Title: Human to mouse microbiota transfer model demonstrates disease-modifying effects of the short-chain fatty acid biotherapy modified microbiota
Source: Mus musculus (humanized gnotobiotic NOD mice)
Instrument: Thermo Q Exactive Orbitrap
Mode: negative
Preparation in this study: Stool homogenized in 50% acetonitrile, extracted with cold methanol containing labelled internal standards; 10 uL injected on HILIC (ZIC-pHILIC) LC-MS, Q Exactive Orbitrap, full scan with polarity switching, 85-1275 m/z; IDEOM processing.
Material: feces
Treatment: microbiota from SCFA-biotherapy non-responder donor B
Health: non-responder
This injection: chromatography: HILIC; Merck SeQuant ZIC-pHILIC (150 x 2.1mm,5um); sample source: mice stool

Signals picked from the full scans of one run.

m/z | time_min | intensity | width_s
327.181 | 4.70 | 1.4e6 | 5
185.118 | 4.70 | 1.4e6 | 4
985.968 | 4.70 | 1.3e6 | 5
277.121 | 4.70 | 1.3e6 | 6
195.102 | 4.70 | 9.7e5 | 9
266.127 | 4.71 | 2.5e6 | 4
389.164 | 4.71 | 2.2e6 | 7
251.122 | 4.71 | 1.7e6 | 5
340.211 | 4.71 | 1.4e6 | 7
456.232 | 4.71 | 1.2e6 | 5
396.184 | 4.74 | 2.4e6 | 5
225.161 | 4.74 | 1.9e6 | 16
533.302 | 4.74 | 7.5e5 | 8
490.219 | 4.77 | 1.0e6 | 5
375.274 | 4.77 | 9.3e5 | 13
516.286 | 4.79 | 1.6e6 | 7
483.311 | 4.79 | 1.2e6 | 11
321.207 | 4.79 | 1.2e6 | 8
436.282 | 4.79 | 9.4e5 | 11
322.618 | 4.80 | 1.6e6 | 10
556.325 | 4.82 | 1.6e6 | 15
237.040 | 4.82 | 9.0e5 | 12
322.275 | 4.82 | 6.2e5 | 5
125.899 | 4.82 | 5.0e5 | 11
449.327 | 4.83 | 1.4e6 | 16
480.310 | 4.83 | 1.0e6 | 14
123.902 | 4.83 | 9.2e5 | 10
274.080 | 4.83 | 7.7e5 | 9
348.158 | 4.83 | 6.3e5 | 15
279.284 | 4.85 | 1.4e6 | 14
532.303 | 4.85 | 1.0e6 | 12
245.645 | 4.85 | 8.8e5 | 12
281.300 | 4.85 | 8.3e5 | 7
285.148 | 4.86 | 6.0e5 | 7
298.636 | 4.88 | 7.2e5 | 5
377.291 | 4.89 | 8.0e5 | 7
237.078 | 4.89 | 5.5e5 | 8
96.970 | 4.89 | 5.0e5 | 6
490.362 | 4.91 | 1.6e6 | 14
471.241 | 4.91 | 1.0e6 | 6
